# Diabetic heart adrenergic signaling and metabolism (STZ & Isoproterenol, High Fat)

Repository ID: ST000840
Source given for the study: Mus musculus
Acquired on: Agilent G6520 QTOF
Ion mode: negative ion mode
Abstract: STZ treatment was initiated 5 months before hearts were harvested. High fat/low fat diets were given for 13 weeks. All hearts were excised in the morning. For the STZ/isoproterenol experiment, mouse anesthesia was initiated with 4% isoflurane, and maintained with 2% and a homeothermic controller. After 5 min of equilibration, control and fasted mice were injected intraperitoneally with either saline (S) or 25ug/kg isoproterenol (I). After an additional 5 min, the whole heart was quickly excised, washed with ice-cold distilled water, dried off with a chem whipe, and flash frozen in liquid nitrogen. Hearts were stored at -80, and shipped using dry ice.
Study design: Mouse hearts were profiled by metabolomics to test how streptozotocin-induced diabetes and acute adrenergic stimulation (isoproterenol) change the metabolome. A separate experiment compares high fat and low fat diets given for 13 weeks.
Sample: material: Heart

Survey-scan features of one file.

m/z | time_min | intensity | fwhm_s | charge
137.938 | 26.49 | 7.9e2 | 32 | -
361.187 | 26.49 | 7.9e2 | 13 | -
564.321 | 26.49 | 7.7e2 | 11 | -
261.130 | 26.49 | 7.0e2 | 6 | -
593.328 | 26.49 | 6.7e2 | 12 | -
688.356 | 26.49 | 6.6e2 | 10 | -
544.287 | 26.49 | 5.9e2 | 12 | -
939.002 | 26.49 | 5.8e2 | 7 | -
637.347 | 26.50 | 1.3e3 | 8 | -
681.353 | 26.50 | 1.1e3 | 6 | -
677.351 | 26.50 | 1.0e3 | 8 | -
725.371 | 26.50 | 9.8e2 | 7 | -
402.201 | 26.50 | 9.5e2 | 9 | -
605.328 | 26.50 | 9.2e2 | 5 | -
620.336 | 26.50 | 8.8e2 | 23 | -
470.260 | 26.50 | 8.7e2 | 34 | -
659.346 | 26.50 | 8.4e2 | 9 | -
639.340 | 26.50 | 8.2e2 | 23 | -
647.349 | 26.50 | 8.2e2 | 17 | -
603.965 | 26.50 | 7.8e2 | 10 | -
809.427 | 26.50 | 7.6e2 | 5 | -
770.386 | 26.50 | 7.5e2 | 22 | -
576.293 | 26.50 | 6.7e2 | 12 | -
417.262 | 26.50 | 6.7e2 | 18 | -
640.321 | 26.50 | 6.1e2 | 11 | -
724.368 | 26.50 | 5.9e2 | 12 | -
675.365 | 26.52 | 1.4e3 | 28 | -
268.902 | 26.52 | 1.2e3 | 52 | -
657.342 | 26.52 | 1.1e3 | 12 | -
664.343 | 26.52 | 1.0e3 | 22 | -
297.824 | 26.52 | 1.0e3 | 41 | -
633.356 | 26.52 | 9.5e2 | 21 | -
404.233 | 26.52 | 9.4e2 | 36 | -
656.334 | 26.52 | 9.3e2 | 19 | -
642.333 | 26.52 | 9.1e2 | 10 | -
717.368 | 26.52 | 8.7e2 | 7 | -
721.379 | 26.52 | 8.7e2 | 10 | -
575.315 | 26.52 | 8.6e2 | 23 | -
191.021 | 26.52 | 8.5e2 | 35 | -
623.344 | 26.52 | 8.3e2 | 9 | -
738.379 | 26.52 | 8.1e2 | 8 | -
628.316 | 26.52 | 8.0e2 | 12 | -
684.342 | 26.52 | 7.9e2 | 8 | -
590.325 | 26.52 | 7.6e2 | 20 | -
638.340 | 26.52 | 7.5e2 | 21 | -
634.329 | 26.52 | 6.8e2 | 7 | -
695.360 | 26.52 | 6.7e2 | 10 | -
543.289 | 26.52 | 6.7e2 | 5 | -
708.370 | 26.52 | 6.6e2 | 9 | -
511.278 | 26.52 | 6.3e2 | 11 | -
290.905 | 26.52 | 6.1e2 | 10 | -
772.393 | 26.52 | 6.0e2 | 5 | -
683.351 | 26.54 | 1.3e3 | 11 | -
684.353 | 26.54 | 9.9e2 | 7 | -
621.337 | 26.54 | 9.7e2 | 11 | -
709.364 | 26.54 | 9.6e2 | 9 | -
680.349 | 26.54 | 9.5e2 | 10 | -
418.245 | 26.54 | 9.3e2 | 24 | -
757.394 | 26.54 | 9.1e2 | 10 | -
693.345 | 26.54 | 9.1e2 | 13 | -
692.359 | 26.54 | 8.8e2 | 7 | -
660.350 | 26.54 | 8.7e2 | 11 | -
707.355 | 26.54 | 8.6e2 | 13 | -
649.356 | 26.54 | 8.5e2 | 16 | -
703.374 | 26.54 | 8.3e2 | 13 | 1
582.355 | 26.54 | 8.2e2 | 10 | -
230.919 | 26.54 | 7.8e2 | 14 | -
743.372 | 26.54 | 7.5e2 | 15 | -
801.396 | 26.54 | 7.5e2 | 11 | -
622.333 | 26.54 | 7.2e2 | 6 | -
604.322 | 26.54 | 7.0e2 | 8 | -
726.366 | 26.54 | 6.9e2 | 12 | -
641.346 | 26.54 | 6.7e2 | 16 | -
514.286 | 26.54 | 6.4e2 | 15 | -
715.373 | 26.55 | 1.2e3 | 17 | -
448.271 | 26.55 | 1.1e3 | 5 | -
460.293 | 26.55 | 1.1e3 | 6 | -
711.353 | 26.55 | 9.8e2 | 30 | -
677.355 | 26.55 | 9.7e2 | 19 | -
710.351 | 26.55 | 9.6e2 | 7 | -
793.400 | 26.55 | 9.1e2 | 9 | -
270.903 | 26.55 | 8.6e2 | 39 | -
687.371 | 26.55 | 8.3e2 | 18 | 1
658.354 | 26.55 | 8.1e2 | 14 | -
766.388 | 26.55 | 8.0e2 | 11 | -
706.370 | 26.55 | 7.6e2 | 11 | -
812.416 | 26.55 | 7.5e2 | 12 | -
784.407 | 26.55 | 7.1e2 | 15 | -
855.426 | 26.55 | 7.0e2 | 8 | -
815.409 | 26.55 | 6.8e2 | 5 | -
732.380 | 26.55 | 6.6e2 | 6 | -
632.344 | 26.55 | 6.4e2 | 14 | -
676.357 | 26.55 | 6.4e2 | 13 | -
803.384 | 26.55 | 5.9e2 | 8 | -
501.271 | 26.57 | 1.4e3 | 35 | -
682.360 | 26.57 | 1.4e3 | 16 | -
619.337 | 26.57 | 1.2e3 | 18 | -
689.363 | 26.57 | 1.1e3 | 25 | 1
655.354 | 26.57 | 1.1e3 | 19 | -
665.346 | 26.57 | 1.1e3 | 24 | -
674.358 | 26.57 | 1.1e3 | 16 | -
636.352 | 26.57 | 1.1e3 | 18 | -
631.344 | 26.57 | 9.6e2 | 16 | -
659.354 | 26.57 | 8.9e2 | 7 | -
728.373 | 26.57 | 8.8e2 | 21 | -
809.421 | 26.57 | 8.6e2 | 12 | 1
669.355 | 26.57 | 8.5e2 | 10 | -
717.379 | 26.57 | 8.1e2 | 19 | -
773.393 | 26.57 | 8.1e2 | 11 | -
759.388 | 26.57 | 8.1e2 | 10 | -
499.279 | 26.57 | 8.1e2 | 56 | -
751.366 | 26.57 | 8.0e2 | 7 | -
813.399 | 26.57 | 7.8e2 | 13 | 1
853.432 | 26.57 | 7.7e2 | 8 | -
730.371 | 26.57 | 7.5e2 | 31 | -
545.300 | 26.57 | 7.3e2 | 12 | -
761.386 | 26.57 | 6.9e2 | 10 | -
694.349 | 26.57 | 6.7e2 | 18 | -
775.385 | 26.57 | 6.6e2 | 13 | -
602.324 | 26.57 | 6.4e2 | 9 | -
192.071 | 26.57 | 6.3e2 | 33 | -
827.424 | 26.57 | 6.1e2 | 13 | -
136.893 | 26.57 | 5.8e2 | 8 | -
820.415 | 26.57 | 5.7e2 | 5 | -
670.343 | 26.57 | 5.7e2 | 13 | -
618.353 | 26.59 | 1.4e3 | 13 | -
637.355 | 26.59 | 1.4e3 | 27 | -
423.277 | 26.59 | 1.2e3 | 33 | -
671.350 | 26.59 | 1.2e3 | 13 | -
739.373 | 26.59 | 1.2e3 | 13 | 1
713.359 | 26.59 | 1.1e3 | 18 | -
491.273 | 26.59 | 1.0e3 | 7 | -
685.359 | 26.59 | 1.0e3 | 24 | -
789.371 | 26.59 | 9.9e2 | 10 | -
653.347 | 26.59 | 9.0e2 | 12 | -
672.352 | 26.59 | 9.0e2 | 14 | -
767.376 | 26.59 | 8.8e2 | 19 | -
840.404 | 26.59 | 8.3e2 | 11 | 1
761.399 | 26.59 | 8.2e2 | 9 | -
911.450 | 26.59 | 7.6e2 | 10 | -
747.365 | 26.59 | 7.5e2 | 8 | -
718.367 | 26.59 | 7.2e2 | 15 | -
873.436 | 26.59 | 7.1e2 | 12 | -
733.372 | 26.59 | 6.9e2 | 6 | -
829.415 | 26.59 | 6.9e2 | 17 | -
871.434 | 26.59 | 6.8e2 | 12 | -
782.389 | 26.59 | 6.7e2 | 9 | -
516.299 | 26.59 | 6.4e2 | 8 | -
648.350 | 26.59 | 5.9e2 | 9 | -
656.347 | 26.60 | 1.2e3 | 10 | -
725.384 | 26.60 | 1.1e3 | 11 | -
645.352 | 26.60 | 1.1e3 | 34 | -
811.416 | 26.60 | 1.1e3 | 12 | -
769.373 | 26.60 | 1.0e3 | 17 | -
712.354 | 26.60 | 1.0e3 | 23 | -
785.396 | 26.60 | 8.7e2 | 12 | 1
740.392 | 26.60 | 8.4e2 | 7 | -
621.351 | 26.60 | 8.3e2 | 15 | -
605.338 | 26.60 | 8.2e2 | 13 | -
794.393 | 26.60 | 8.2e2 | 12 | -
601.326 | 26.60 | 8.1e2 | 19 | -
781.422 | 26.60 | 7.5e2 | 13 | -
749.367 | 26.60 | 7.3e2 | 16 | -
177.040 | 26.60 | 7.0e2 | 25 | -
692.346 | 26.60 | 7.0e2 | 7 | -
839.407 | 26.60 | 6.6e2 | 11 | -
861.421 | 26.60 | 6.1e2 | 8 | -
859.428 | 26.60 | 5.9e2 | 9 | -
796.406 | 26.60 | 5.8e2 | 10 | -
174.060 | 26.62 | 1.2e3 | 148 | -
729.365 | 26.62 | 1.2e3 | 28 | -
619.347 | 26.62 | 1.2e3 | 22 | -
644.357 | 26.62 | 1.1e3 | 4 | -
737.364 | 26.62 | 9.9e2 | 28 | -
817.425 | 26.62 | 9.2e2 | 11 | 1
603.338 | 26.62 | 8.9e2 | 14 | -
504.296 | 26.62 | 8.7e2 | 14 | -
819.403 | 26.62 | 8.2e2 | 12 | -
686.358 | 26.62 | 8.0e2 | 12 | -
299.820 | 26.62 | 7.4e2 | 62 | -
792.404 | 26.62 | 7.4e2 | 23 | -
731.375 | 26.62 | 7.0e2 | 8 | -
810.401 | 26.62 | 6.8e2 | 8 | -
903.435 | 26.62 | 6.8e2 | 9 | -
748.367 | 26.62 | 6.6e2 | 21 | -
832.395 | 26.62 | 6.1e2 | 16 | -
618.346 | 26.64 | 1.2e3 | 7 | -
505.274 | 26.64 | 1.1e3 | 30 | -
444.245 | 26.64 | 9.3e2 | 30 | -
857.430 | 26.64 | 8.9e2 | 14 | -
574.319 | 26.64 | 8.3e2 | 12 | -
883.443 | 26.64 | 8.1e2 | 14 | -
278.156 | 26.64 | 7.7e2 | 13 | -
318.148 | 26.64 | 7.2e2 | 12 | -
599.340 | 26.64 | 7.1e2 | 6 | -
827.407 | 26.64 | 6.7e2 | 19 | -
745.374 | 26.64 | 6.7e2 | 21 | -
871.420 | 26.64 | 6.6e2 | 8 | -
779.388 | 26.64 | 6.6e2 | 14 | -
893.428 | 26.64 | 6.3e2 | 5 | -
589.350 | 26.64 | 6.1e2 | 5 | -
835.418 | 26.64 | 6.0e2 | 7 | -
173.077 | 26.64 | 5.9e2 | 56 | -
905.426 | 26.64 | 5.7e2 | 11 | -
757.403 | 26.65 | 1.1e3 | 11 | 1
793.387 | 26.65 | 1.1e3 | 15 | -
450.309 | 26.65 | 1.0e3 | 11 | -
490.294 | 26.65 | 9.1e2 | 11 | -
883.423 | 26.65 | 7.1e2 | 20 | -
543.302 | 26.65 | 7.0e2 | 7 | -
771.391 | 26.65 | 6.8e2 | 18 | -
579.330 | 26.65 | 6.1e2 | 25 | -
609.350 | 26.67 | 1.2e3 | 29 | 1
462.274 | 26.67 | 1.2e3 | 13 | -
345.089 | 26.67 | 9.7e2 | 17 | -
460.297 | 26.67 | 9.3e2 | 7 | -
683.359 | 26.67 | 8.7e2 | 16 | -
783.413 | 26.67 | 8.5e2 | 9 | -
625.349 | 26.67 | 7.6e2 | 8 | -
751.373 | 26.67 | 7.3e2 | 11 | -
519.295 | 26.67 | 7.2e2 | 17 | -
235.924 | 26.67 | 7.2e2 | 49 | -
221.081 | 26.67 | 5.9e2 | 7 | -
293.890 | 26.69 | 1.3e3 | 17 | -
448.274 | 26.69 | 1.2e3 | 24 | -
408.281 | 26.69 | 1.1e3 | 24 | -
290.907 | 26.69 | 9.6e2 | 27 | -
847.413 | 26.69 | 9.2e2 | 25 | -
361.191 | 26.69 | 9.0e2 | 63 | -
849.417 | 26.69 | 8.1e2 | 24 | -
365.225 | 26.69 | 7.4e2 | 53 | -
845.395 | 26.69 | 7.4e2 | 11 | -
583.339 | 26.69 | 7.4e2 | 16 | -
276.931 | 26.69 | 7.4e2 | 21 | -
909.442 | 26.69 | 6.5e2 | 10 | -
857.412 | 26.69 | 5.9e2 | 5 | -
260.918 | 26.70 | 1.3e3 | 12 | -
735.370 | 26.70 | 1.2e3 | 27 | -
330.922 | 26.70 | 1.1e3 | 23 | -
691.364 | 26.70 | 1.0e3 | 26 | -
530.317 | 26.70 | 8.9e2 | 14 | -
959.976 | 26.70 | 7.4e2 | 195 | -
420.251 | 26.70 | 6.6e2 | 6 | -
375.188 | 26.70 | 6.5e2 | 18 | -
574.310 | 26.70 | 6.4e2 | 14 | -
939.445 | 26.70 | 6.1e2 | 13 | -
98.953 | 26.70 | 5.8e2 | 7 | -
765.371 | 26.72 | 1.0e3 | 26 | -
450.303 | 26.72 | 8.9e2 | 48 | -
565.324 | 26.72 | 8.8e2 | 15 | -
208.072 | 26.72 | 8.2e2 | 46 | -
418.241 | 26.72 | 8.1e2 | 10 | -
636.361 | 26.72 | 8.1e2 | 10 | -
811.408 | 26.72 | 7.6e2 | 8 | -
365.892 | 26.72 | 6.2e2 | 5 | -
217.102 | 26.72 | 6.1e2 | 13 | -
714.369 | 26.74 | 6.6e2 | 9 | -
369.118 | 26.74 | 6.1e2 | 8 | -
156.948 | 26.75 | 1.3e3 | 56 | -
697.351 | 26.75 | 1.3e3 | 14 | -
255.234 | 26.75 | 1.3e3 | 22 | -
513.293 | 26.75 | 1.1e3 | 30 | -
366.887 | 26.75 | 1.1e3 | 18 | -
209.935 | 26.75 | 1.1e3 | 33 | -
414.251 | 26.75 | 8.1e2 | 6 | -
339.036 | 26.75 | 7.8e2 | 22 | -
364.238 | 26.75 | 6.9e2 | 38 | -
566.318 | 26.75 | 6.7e2 | 18 | -
476.318 | 26.77 | 1.1e3 | 23 | -
401.146 | 26.77 | 8.3e2 | 6 | -
455.134 | 26.77 | 8.3e2 | 9 | -
391.246 | 26.77 | 7.8e2 | 17 | -
684.344 | 26.77 | 5.9e2 | 6 | -
653.361 | 26.77 | 5.7e2 | 13 | -
403.013 | 26.79 | 1.3e3 | 18 | -
449.018 | 26.79 | 6.6e2 | 9 | -
195.027 | 26.79 | 5.9e2 | 11 | -
429.005 | 26.80 | 1.1e3 | 6 | -
445.281 | 26.80 | 1.0e3 | 19 | -
275.104 | 26.80 | 8.7e2 | 8 | -
517.281 | 26.80 | 8.7e2 | 19 | -
117.038 | 26.80 | 8.5e2 | 12 | -
671.346 | 26.80 | 8.0e2 | 25 | -
358.882 | 26.80 | 6.8e2 | 26 | -
472.255 | 26.80 | 6.3e2 | 31 | -
721.373 | 26.80 | 5.8e2 | 8 | -
430.007 | 26.80 | 5.7e2 | 4 | -
393.033 | 26.82 | 1.3e3 | 15 | -
452.999 | 26.82 | 1.2e3 | 11 | -
408.283 | 26.82 | 1.1e3 | 25 | -
565.116 | 26.82 | 1.1e3 | 8 | -
289.911 | 26.84 | 1.2e3 | 41 | -
230.917 | 26.84 | 7.8e2 | 25 | -
255.084 | 26.84 | 6.8e2 | 5 | -
347.210 | 26.84 | 6.5e2 | 25 | -
645.366 | 26.84 | 6.3e2 | 6 | -
511.290 | 26.84 | 6.0e2 | 12 | -
513.301 | 26.85 | 8.6e2 | 7 | -
111.002 | 26.85 | 8.1e2 | 31 | -
270.897 | 26.85 | 8.0e2 | 13 | -
693.973 | 26.85 | 8.0e2 | 67 | -
474.285 | 26.85 | 6.9e2 | 19 | -
462.277 | 26.87 | 1.2e3 | 9 | -
287.091 | 26.87 | 1.0e3 | 8 | -
663.345 | 26.87 | 9.5e2 | 24 | -
275.111 | 26.87 | 9.3e2 | 9 | -
490.301 | 26.87 | 8.9e2 | 18 | -
255.821 | 26.87 | 6.0e2 | 13 | -
235.115 | 26.87 | 5.9e2 | 5 | -
401.051 | 26.89 | 1.2e3 | 17 | -
146.029 | 26.89 | 1.1e3 | 52 | -
176.925 | 26.90 | 8.3e2 | 8 | -
423.270 | 26.90 | 7.8e2 | 21 | -
278.154 | 26.90 | 7.3e2 | 19 | -
239.059 | 26.90 | 7.1e2 | 7 | -
275.223 | 26.92 | 1.2e3 | 22 | -
665.341 | 26.92 | 7.6e2 | 15 | -
242.180 | 26.92 | 5.8e2 | 6 | -
366.890 | 26.93 | 1.0e3 | 11 | -
404.232 | 26.93 | 8.8e2 | 20 | -
261.128 | 26.93 | 6.4e2 | 32 | -
315.255 | 26.97 | 8.0e2 | 13 | -
423.048 | 26.97 | 6.9e2 | 13 | -
259.925 | 26.98 | 1.4e3 | 11 | -
380.905 | 26.98 | 8.8e2 | 99 | -
1107.299 | 26.98 | 6.8e2 | 5 | -
1017.962 | 26.98 | 6.2e2 | 44 | -
391.262 | 26.98 | 6.0e2 | 7 | -
479.300 | 27.00 | 1.0e3 | 23 | -
321.076 | 27.00 | 6.9e2 | 15 | -
174.062 | 27.02 | 9.9e2 | 18 | -
1084.028 | 27.02 | 9.8e2 | 9 | -
477.283 | 27.02 | 7.5e2 | 9 | -
1122.027 | 27.02 | 7.3e2 | 6 | 1
192.911 | 27.02 | 6.2e2 | 23 | -
665.335 | 27.02 | 6.0e2 | 7 | -
297.825 | 27.03 | 9.5e2 | 25 | -
1084.288 | 27.03 | 8.6e2 | 22 | -
1100.157 | 27.03 | 7.5e2 | 11 | -
592.330 | 27.03 | 6.9e2 | 13 | -
877.949 | 27.03 | 6.4e2 | 41 | -
1010.006 | 27.05 | 7.5e2 | 50 | -
1040.038 | 27.05 | 7.0e2 | 30 | -
352.860 | 27.05 | 6.5e2 | 12 | -
505.266 | 27.05 | 6.5e2 | 4 | -
418.246 | 27.07 | 7.2e2 | 29 | -
318.885 | 27.07 | 6.8e2 | 12 | -
446.260 | 27.07 | 6.3e2 | 9 | -
515.284 | 27.08 | 9.3e2 | 14 | -
476.326 | 27.08 | 6.9e2 | 6 | -
977.699 | 27.08 | 6.6e2 | 9 | -
1100.164 | 27.10 | 1.1e3 | 9 | -
177.042 | 27.10 | 8.2e2 | 30 | -
984.146 | 27.10 | 7.9e2 | 14 | -
530.319 | 27.10 | 6.9e2 | 16 | -
318.150 | 27.10 | 6.9e2 | 115 | -
192.071 | 27.10 | 6.4e2 | 43 | -
276.934 | 27.10 | 6.1e2 | 26 | -
522.110 | 27.12 | 1.3e3 | 22 | 1
1107.420 | 27.12 | 8.9e2 | 8 | -
513.296 | 27.12 | 8.4e2 | 10 | -
1107.651 | 27.12 | 8.2e2 | 8 | -
176.901 | 27.13 | 1.3e3 | 23 | -
337.899 | 27.13 | 1.1e3 | 72 | -
302.928 | 27.13 | 7.2e2 | 14 | -
335.188 | 27.13 | 6.6e2 | 14 | -
581.957 | 27.13 | 5.7e2 | 17 | -
673.366 | 27.17 | 9.8e2 | 17 | -
213.188 | 27.17 | 9.7e2 | 11 | -
501.271 | 27.17 | 8.3e2 | 20 | -
241.215 | 27.17 | 6.9e2 | 19 | -
366.890 | 27.17 | 6.1e2 | 6 | -
213.185 | 27.18 | 1.0e3 | 12 | -
383.070 | 27.18 | 8.7e2 | 17 | -
360.125 | 27.18 | 5.9e2 | 6 | -
530.968 | 27.20 | 1.3e3 | 9 | -
594.960 | 27.20 | 8.9e2 | 8 | -
404.236 | 27.20 | 7.9e2 | 41 | -
195.027 | 27.20 | 5.8e2 | 8 | -
275.107 | 27.22 | 1.1e3 | 23 | -
350.860 | 27.22 | 1.0e3 | 35 | -
488.281 | 27.22 | 8.3e2 | 10 | -
293.893 | 27.22 | 7.5e2 | 43 | -
260.920 | 27.23 | 1.0e3 | 28 | -
208.072 | 27.23 | 8.8e2 | 79 | -
1100.020 | 27.23 | 7.9e2 | 8 | -
385.066 | 27.23 | 6.7e2 | 19 | -
219.847 | 27.23 | 6.2e2 | 40 | -
273.884 | 27.25 | 1.1e3 | 32 | -
314.903 | 27.25 | 1.0e3 | 9 | -
581.069 | 27.25 | 6.8e2 | 9 | -
260.922 | 27.27 | 1.1e3 | 19 | -
644.960 | 27.27 | 8.1e2 | 11 | -
476.314 | 27.27 | 5.8e2 | 5 | -
280.987 | 27.28 | 7.6e2 | 11 | -
321.200 | 27.28 | 7.5e2 | 28 | -
271.231 | 27.28 | 5.9e2 | 9 | -
699.379 | 27.28 | 5.9e2 | 10 | -
353.201 | 27.32 | 1.1e3 | 9 | -
434.291 | 27.32 | 8.9e2 | 12 | -
